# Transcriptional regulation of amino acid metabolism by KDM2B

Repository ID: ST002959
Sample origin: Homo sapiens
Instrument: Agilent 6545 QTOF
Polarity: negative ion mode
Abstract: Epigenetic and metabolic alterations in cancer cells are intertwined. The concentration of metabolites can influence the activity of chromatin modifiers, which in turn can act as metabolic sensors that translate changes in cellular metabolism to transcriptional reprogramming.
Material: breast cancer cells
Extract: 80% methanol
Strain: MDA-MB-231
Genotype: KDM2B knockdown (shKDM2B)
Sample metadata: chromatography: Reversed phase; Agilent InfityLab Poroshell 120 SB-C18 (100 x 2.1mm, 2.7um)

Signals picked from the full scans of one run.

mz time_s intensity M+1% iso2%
160.8408 79 5.3e5 - -
166.9741 79 5.1e5 - -
162.8379 79 5.1e5 - -
199.8042 79 5.0e5 - -
177.0328 80 2.9e6 6 -
207.0072 80 1.0e6 - -
161.0445 80 5.9e5 - -
402.0116 80 5.9e5 - -
213.0099 80 5.8e5 - -
402.9951 81 2.1e6 - -
338.9883 81 1.3e6 7 3
168.9898 81 5.7e5 - -
748.0170 81 5.0e5 20 -
726.0336 82 5.5e5 22 6
606.0746 83 1.4e7 19 5
628.0567 83 4.0e6 18 5
686.0170 83 1.2e6 23 30
347.0748 83 8.3e5 12 33
743.9732 83 4.4e5 27 63
105.0178 85 5.3e6 3 -
483.9810 85 2.8e6 11 33
275.0888 85 9.9e5 11 -
88.9865 85 8.9e5 - -
236.0232 85 4.8e5 - -
159.0096 85 4.8e5 - -
426.0223 85 4.2e7 11 2
547.9568 85 2.5e6 13 -
322.0442 85 1.6e6 - -
494.0097 85 1.4e6 15 -
448.0037 85 1.3e6 13 -
558.0639 85 1.3e6 19 -
477.9853 85 1.1e6 - -
545.9820 85 9.3e5 14 -
523.9997 85 8.8e5 - -
853.0526 85 5.9e5 23 -
575.9515 85 5.6e5 10 -
875.0327 85 5.3e5 25 -
166.0169 85 5.0e5 - -
199.0004 85 5.0e5 - -
597.9347 85 4.7e5 15 -
507.9607 85 4.7e5 15 -
133.0130 87 7.1e7 4 -
505.9878 87 7.1e6 11 -
442.0178 87 5.2e6 11 2
115.0023 87 3.5e6 - -
289.0175 87 1.2e6 - -
582.0266 87 7.9e5 16 -
563.9528 87 6.2e5 - -
742.0684 87 5.6e5 23 -
323.0290 88 5.4e6 10 2
87.0072 88 1.4e6 4 -
192.9689 88 7.7e5 5 -
252.9729 88 6.8e5 - -
248.9309 88 4.8e5 - -
380.9875 88 6.1e5 15 31
527.9708 89 1.8e6 11 -
190.0170 89 1.7e6 - -
247.9762 89 6.2e5 - -
146.0446 90 6.8e6 6 1
112.0390 90 1.7e6 - -
204.0035 90 7.1e5 - -
268.8013 90 4.9e5 - -
565.0470 91 1.1e6 20 6
212.8862 91 6.8e5 - -
102.9553 92 1.9e6 - -
231.0982 92 5.6e5 8 -
224.9540 92 4.5e5 - -
145.0130 93 5.4e6 - -
101.0230 93 1.7e6 - -
202.9722 93 6.8e5 - -
346.0559 95 1.2e7 11 2
404.0146 95 2.1e6 11 32
414.0434 95 7.8e5 11 -
588.0765 95 7.1e5 20 5
444.0334 95 5.6e5 10 -
112.9842 96 4.5e7 2 -
176.9350 96 2.0e6 - -
187.0716 96 1.2e6 7 -
226.9781 96 7.6e5 - -
134.0459 96 4.7e5 - -
362.0503 97 1.5e6 10 -
328.0583 97 6.8e6 11 4
364.0351 97 1.6e6 11 31
386.0166 97 1.1e6 - -
653.1411 97 4.9e5 22 -
396.0450 97 4.8e5 - -
404.0533 98 2.3e6 10 -
657.1253 98 8.5e5 27 -
635.1423 99 5.1e6 26 11
942.2283 99 8.9e5 44 22
342.0533 99 8.3e5 14 37
261.0727 99 5.3e5 - -
484.0188 99 5.0e5 - -
306.0764 99 1.6e8 11 4
613.1599 99 2.9e7 25 10
338.0666 99 1.0e7 11 5
920.2424 99 2.6e6 46 21
272.0886 99 1.1e6 12 -
645.1489 99 1.1e6 32 12
354.0614 99 1.0e6 9 5
231.0616 99 9.7e5 9 -
304.0609 99 8.9e5 - -
322.0718 99 8.0e5 - -
920.7453 99 4.6e5 42 -
1073.7858 99 4.4e5 79 -
174.0396 100 1.3e7 6 1
969.1842 100 3.3e6 40 15
540.0527 101 7.7e5 19 -
481.1254 101 5.5e5 25 -
187.0410 102 9.5e6 7 -
662.1026 102 6.2e6 26 6
248.0231 102 4.7e5 - -
89.0228 102 1.8e8 4 -
186.0444 102 2.7e6 - -
135.0286 102 6.0e5 6 -
991.1652 102 5.6e5 30 16
179.0552 102 5.4e5 - -
119.0336 102 4.5e5 - -
201.0370 103 2.6e6 8 4
698.0785 103 7.5e5 28 32
173.0253 103 6.1e5 - -
245.1141 103 6.1e5 - -
148.0424 103 5.6e5 - -
386.0166 104 5.4e5 15 41
147.0285 104 2.9e6 - -
157.0105 104 1.8e6 7 -
217.0822 104 1.0e6 7 -
148.9788 104 6.2e5 - -
520.0860 105 6.9e5 20 -
167.0198 106 2.0e6 5 -
303.0327 106 6.2e5 10 -
191.0190 106 7.0e7 7 1
405.0283 106 2.0e6 13 3
111.0074 106 1.9e6 6 -
217.0155 106 8.3e5 - -
310.9786 106 4.8e5 6 -
401.0158 106 4.5e5 9 -
248.9783 107 2.0e6 6 31
259.0066 107 9.6e5 7 -
270.9598 107 7.0e5 7 29
427.0100 107 4.4e5 18 -
213.0011 107 4.4e5 5 -
527.9708 108 5.7e5 14 6
92.9264 109 8.4e5 - -
168.0655 110 2.4e6 9 -
102.9553 110 7.9e5 - -
94.9235 111 6.1e5 - -
468.1294 112 1.0e7 19 3
490.1108 112 1.2e6 19 -
290.0883 114 4.5e6 12 2
248.0229 115 1.0e6 8 4
128.0340 116 2.1e8 6 1
257.0782 116 1.7e7 12 1
279.0596 116 9.7e6 10 1
164.0108 116 2.4e6 6 34
226.0114 116 1.9e6 5 -
430.0834 116 8.9e5 19 4
232.0266 116 6.3e5 7 -
174.0395 116 4.7e5 - -
185.9927 118 2.9e6 - -
187.9899 118 9.2e5 - -
197.8068 118 4.9e5 - -
422.0880 119 5.8e6 16 3
173.0081 119 3.4e6 - -
196.0219 119 2.2e6 - -
444.0699 119 9.3e5 15 -
160.0605 120 1.8e6 - -
217.1186 121 2.3e6 10 -
611.1452 123 2.9e7 27 10
633.1260 123 3.6e6 23 9
306.0763 123 1.8e6 10 -
188.0554 124 2.9e7 8 1
115.0023 125 2.3e6 - -
318.0768 125 7.4e5 - -
246.0147 125 4.7e5 - -
208.0279 126 1.6e6 6 10
432.1251 126 4.7e5 16 -
180.0656 127 1.5e7 10 -
279.0385 127 5.5e6 11 31
289.0673 127 4.7e6 12 2
243.0623 127 4.1e6 9 -
383.1231 127 2.2e6 21 3
151.0249 127 1.6e6 5 -
361.1404 127 9.8e5 20 -
424.1362 127 8.1e5 19 4
216.0423 127 5.0e5 - -
248.0540 128 1.6e6 11 2
238.0246 128 1.0e6 9 30
481.9774 128 4.6e5 - -
320.0621 128 8.4e6 13 2
302.0518 128 9.3e5 13 -
435.1184 128 7.8e5 16 3
342.0443 129 9.9e5 12 -
294.0583 130 8.1e5 9 9
260.0236 130 6.0e5 - -
117.0178 131 1.3e7 4 1
148.0061 133 6.1e5 - -
303.0830 134 6.1e5 11 2
102.9553 134 5.0e5 - -
197.8069 135 6.8e5 2 47
